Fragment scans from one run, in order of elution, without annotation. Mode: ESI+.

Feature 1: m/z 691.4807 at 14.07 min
135.005(1525), 139.109(1240), 173.078(1260), 175.036(1240), 195.098(1483), 203.136(1362), 225.110(1849), 244.977(1321), 435.238(1240), 489.286(1260), 489.350(1687), 490.341(1321), 519.360(2908), 550.520(1281), 618.462(1301), 667.785(1382), 689.487(2947), 691.476(10000)

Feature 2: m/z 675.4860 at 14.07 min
111.120(1364), 125.096(1407), 129.985(1385), 135.002(1277), 140.026(1364), 158.964(1234), 200.952(1407), 209.110(1385), 239.245(1385), 270.980(1602), 406.968(1364), 467.381(2489), 472.898(2186), 481.390(1797), 483.410(1472), 672.499(1688), 672.550(2944), 675.481(10000)

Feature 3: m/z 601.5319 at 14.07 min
107.972(1222), 135.001(1780), 150.125(1204), 158.963(1152), 265.961(1710), 270.975(1414), 311.205(977), 314.987(977), 315.199(1746), 328.915(1047), 362.919(1536), 398.929(1012), 465.365(977), 530.877(1117), 542.393(960), 558.556(3176), 599.403(1414), 601.527(10000)

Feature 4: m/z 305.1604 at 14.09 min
124.090(5057), 129.989(10000), 238.907(7126), 260.148(3908), 285.095(5057), 302.310(3333), 303.228(6782)

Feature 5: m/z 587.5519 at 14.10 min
129.987(666), 135.001(728), 150.130(826), 158.967(592), 175.036(604), 200.953(777), 226.950(678), 256.112(604), 282.952(629), 318.906(616), 347.897(814), 354.883(616), 375.187(604), 414.260(616), 517.988(765), 549.442(616), 585.474(1653), 587.548(10000)

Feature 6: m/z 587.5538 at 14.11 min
135.003(557), 143.092(677), 158.967(601), 175.113(557), 197.970(579), 201.166(557), 270.979(579), 271.241(667), 297.152(907), 303.196(732), 308.116(612), 352.889(623), 521.459(601), 522.864(710), 585.433(842), 585.473(1005), 585.549(557), 587.549(10000)

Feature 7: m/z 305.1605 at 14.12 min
91.054(587), 148.084(395), 244.081(429), 247.119(745), 303.141(564), 305.157(10000)

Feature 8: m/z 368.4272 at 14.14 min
184.884(473), 216.926(915), 217.011(962), 217.082(678), 238.965(726), 240.231(521), 258.228(521), 275.027(789), 327.233(1072), 330.962(410), 351.186(742), 366.129(568), 366.765(457), 368.423(10000)

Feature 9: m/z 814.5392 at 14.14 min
105.072(1296), 134.096(1199), 150.128(10000), 151.132(1748), 226.951(3123), 243.950(1395), 247.097(1356), 270.977(1906), 325.209(1395), 391.890(1316), 466.237(1199), 602.487(1218), 676.497(1316), 676.883(2122), 677.108(1218), 679.969(1296), 812.593(1238), 814.533(4834)

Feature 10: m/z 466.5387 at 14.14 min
128.954(1093), 129.988(1276), 135.002(1754), 175.042(1367), 221.973(1116), 239.190(1641), 260.947(1458), 261.913(1276), 265.970(2688), 270.974(2278), 330.238(1207), 399.181(1276), 429.415(1252), 461.193(1185), 464.301(1161), 464.355(1686), 464.430(1252), 466.536(10000)

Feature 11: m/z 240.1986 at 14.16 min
111.080(486), 123.110(461), 125.096(394), 128.108(360), 137.142(486), 139.116(369), 151.098(419), 152.106(654), 154.164(444), 163.144(662), 164.153(419), 181.159(1727), 181.182(486), 184.130(411), 224.137(453), 238.182(394), 238.212(511), 240.197(10000)

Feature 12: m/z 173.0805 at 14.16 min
130.965(713), 143.142(935), 158.975(1046), 159.090(856), 160.100(1030), 160.971(951), 173.078(10000)

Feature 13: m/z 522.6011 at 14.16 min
135.001(581), 163.002(463), 163.152(581), 215.031(517), 231.957(549), 233.913(614), 261.134(474), 261.204(818), 270.322(840), 270.973(495), 320.863(592), 320.952(646), 371.131(678), 438.886(581), 456.840(549), 519.457(463), 520.394(1012), 522.598(10000)

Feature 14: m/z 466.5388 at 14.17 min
126.897(825), 135.000(1248), 150.128(1046), 199.108(945), 203.000(1469), 226.953(885), 243.947(1831), 265.960(1046), 270.978(1509), 312.009(1026), 328.930(885), 361.260(825), 381.835(745), 397.148(986), 403.335(845), 464.194(1086), 464.358(765), 466.535(10000)

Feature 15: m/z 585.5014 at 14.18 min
150.127(519), 158.962(684), 162.142(511), 243.941(511), 247.177(3159), 248.182(527), 266.172(1918), 267.176(503), 270.982(794), 287.968(503), 311.925(503), 415.151(393), 515.952(417), 518.174(424), 528.376(385), 547.428(613), 583.273(448), 585.496(10000)

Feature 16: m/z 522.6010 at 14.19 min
113.136(623), 139.026(544), 147.008(793), 158.964(657), 184.887(612), 186.088(590), 256.265(669), 300.271(533), 315.004(681), 330.850(533), 381.341(1055), 386.895(681), 456.989(578), 480.364(544), 519.402(907), 519.447(964), 520.586(1111), 522.596(10000)

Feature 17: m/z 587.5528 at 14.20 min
135.005(912), 158.959(502), 177.048(456), 201.166(547), 247.174(940), 248.180(776), 255.227(876), 270.979(420), 273.122(465), 301.210(447), 315.010(848), 317.925(438), 336.937(420), 342.226(456), 382.971(547), 399.849(465), 585.498(3330), 587.544(10000)

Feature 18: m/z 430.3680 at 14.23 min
150.128(723), 158.962(1191), 160.966(608), 161.021(558), 167.070(773), 218.195(672), 226.951(10000), 233.993(583), 265.964(659), 323.049(545), 361.968(824), 362.932(900), 387.252(532), 411.256(507), 413.312(558), 428.233(748), 428.282(558), 430.368(8276)

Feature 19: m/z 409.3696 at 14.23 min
135.005(1439), 136.009(668), 147.088(463), 150.128(565), 158.962(668), 217.202(591), 226.950(732), 236.052(823), 243.186(475), 257.928(681), 270.978(732), 284.249(630), 290.154(578), 336.346(1041), 364.889(540), 392.182(604), 394.151(488), 409.365(10000)

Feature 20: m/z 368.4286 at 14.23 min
107.966(627), 128.149(789), 135.001(745), 142.937(540), 147.122(657), 216.921(584), 261.256(671), 310.991(817), 312.171(657), 323.156(555), 327.233(569), 330.966(803), 338.089(336), 346.984(891), 352.313(920), 366.144(1051), 368.424(10000)

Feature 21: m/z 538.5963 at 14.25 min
129.989(917), 135.004(688), 200.950(927), 265.964(668), 270.977(957), 282.314(1765), 284.294(1974), 286.308(1366), 322.323(578), 336.925(1426), 401.943(578), 404.911(987), 513.185(638), 520.579(2094), 521.585(598), 535.311(578), 536.576(9360), 538.589(10000)

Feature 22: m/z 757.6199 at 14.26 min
135.007(1401), 150.134(1829), 158.967(1901), 184.073(3467), 191.048(1615), 216.926(2233), 217.000(1544), 244.984(1426), 262.183(1544), 266.992(1520), 286.902(1401), 312.045(1520), 344.217(1426), 423.319(1639), 430.904(2162), 481.373(1567), 755.598(2114), 757.613(10000)

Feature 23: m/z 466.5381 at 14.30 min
130.971(425), 135.000(482), 144.993(491), 158.961(444), 159.967(500), 175.954(415), 177.009(491), 226.949(1587), 233.226(510), 263.158(500), 265.965(935), 354.974(510), 385.300(538), 399.313(633), 449.372(482), 451.475(425), 463.368(425), 466.535(10000)

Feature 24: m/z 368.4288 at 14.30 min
256.916(876), 272.081(876), 302.210(996), 324.216(677), 327.227(1016), 366.135(1394), 366.168(976), 366.385(797), 368.426(10000)

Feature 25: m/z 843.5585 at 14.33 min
181.048(2920), 216.924(3028), 226.950(3461), 246.975(2975), 273.116(3028), 279.168(2975), 286.966(2920), 329.242(3516), 362.927(3298), 369.217(3082), 393.228(3189), 413.863(3244), 430.914(3785), 638.514(3298), 669.188(4002), 706.927(3028), 814.023(3676), 843.557(10000)

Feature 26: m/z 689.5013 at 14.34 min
135.002(607), 156.117(588), 195.099(1261), 214.964(663), 226.951(948), 242.926(588), 267.977(588), 362.949(616), 386.195(607), 405.222(1384), 418.923(872), 420.894(910), 495.401(1232), 517.387(825), 519.389(872), 556.878(626), 667.809(663), 689.495(10000)

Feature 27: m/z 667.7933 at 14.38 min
135.002(1962), 148.125(1994), 216.926(2943), 226.951(7471), 236.991(1994), 244.975(1868), 260.960(2058), 329.169(2089), 362.945(1994), 421.918(2089), 530.844(2184), 593.629(2025), 601.207(1899), 622.041(3450), 629.451(2691), 647.476(2089), 648.423(2278), 667.790(10000)

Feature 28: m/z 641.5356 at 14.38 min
114.044(635), 171.062(681), 200.950(817), 233.080(692), 255.228(624), 255.937(704), 265.153(760), 283.265(988), 310.927(613), 321.148(635), 338.931(635), 357.205(704), 362.928(635), 503.314(613), 524.380(613), 572.976(670), 639.412(1044), 641.532(10000)

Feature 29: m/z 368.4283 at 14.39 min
135.017(555), 145.973(753), 162.992(591), 176.067(932), 195.118(1379), 207.215(806), 216.926(896), 232.931(806), 259.067(753), 271.084(663), 283.262(771), 287.145(806), 299.128(896), 327.229(681), 366.131(842), 366.308(842), 366.411(645), 368.425(10000)

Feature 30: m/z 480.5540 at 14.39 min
135.001(1492), 152.070(1113), 173.080(966), 216.922(1681), 218.918(1155), 227.745(483), 238.928(924), 242.287(903), 255.937(840), 262.951(778), 269.226(1135), 270.311(1261), 275.010(1050), 275.899(1030), 343.239(778), 410.070(1240), 477.307(883), 480.552(10000)

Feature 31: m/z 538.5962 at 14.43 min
109.098(704), 200.952(625), 226.949(1443), 253.266(614), 264.848(670), 282.315(1284), 283.319(932), 284.296(659), 286.308(1477), 336.925(1670), 337.266(614), 368.108(591), 404.920(659), 496.093(659), 520.578(693), 521.589(943), 536.578(5786), 538.590(10000)

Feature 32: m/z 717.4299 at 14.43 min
107.968(1377), 121.095(1355), 135.004(2505), 150.126(1783), 151.113(2371), 270.981(1489), 273.126(1534), 309.144(1422), 336.932(1603), 376.247(1467), 441.218(3274), 497.279(7271), 498.285(2100), 557.405(1355), 577.522(2076), 581.943(1400), 651.056(1355), 717.424(10000)

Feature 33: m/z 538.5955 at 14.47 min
105.068(1307), 136.111(1329), 200.948(2593), 226.951(3552), 262.251(1351), 265.962(1938), 268.946(1329), 282.316(1896), 283.319(1198), 286.315(3704), 296.342(1242), 404.918(1635), 405.913(1155), 497.086(1220), 520.584(3005), 536.019(1438), 536.573(7451), 538.592(10000)

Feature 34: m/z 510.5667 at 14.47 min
129.989(2488), 134.999(3033), 158.964(2309), 252.269(2399), 254.282(4027), 256.265(1992), 259.281(2081), 270.317(2218), 282.311(6201), 306.891(2037), 308.885(2896), 309.982(2579), 426.779(2896), 461.723(2488), 467.389(1992), 492.862(2127), 508.340(2716), 508.539(10000)

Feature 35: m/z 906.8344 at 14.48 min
135.006(1620), 158.964(2067), 185.995(1564), 226.952(10000), 270.974(2346), 362.926(4050), 402.815(2012), 407.876(1704), 430.914(1676), 438.911(1899), 566.896(2402), 634.872(3018), 702.865(1927), 770.865(3157), 809.841(1648), 838.842(1704), 872.609(1871), 873.109(1871)

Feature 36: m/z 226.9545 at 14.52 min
83.083(5600), 90.980(3359), 97.108(4639), 100.112(3680), 100.956(4080), 109.109(5200), 111.114(4159), 114.124(4320), 128.143(3839), 130.063(4877), 143.966(5441), 143.995(5759), 150.124(4239), 158.967(10000), 167.069(3520), 225.100(4959), 225.136(5600), 225.213(3359)

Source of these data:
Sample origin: Actinomyces naeslundii
Mass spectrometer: maXis
Material: bacterial culture extract
Medium: SHI medium
Project: Actinomyces naeslundi oral isolate
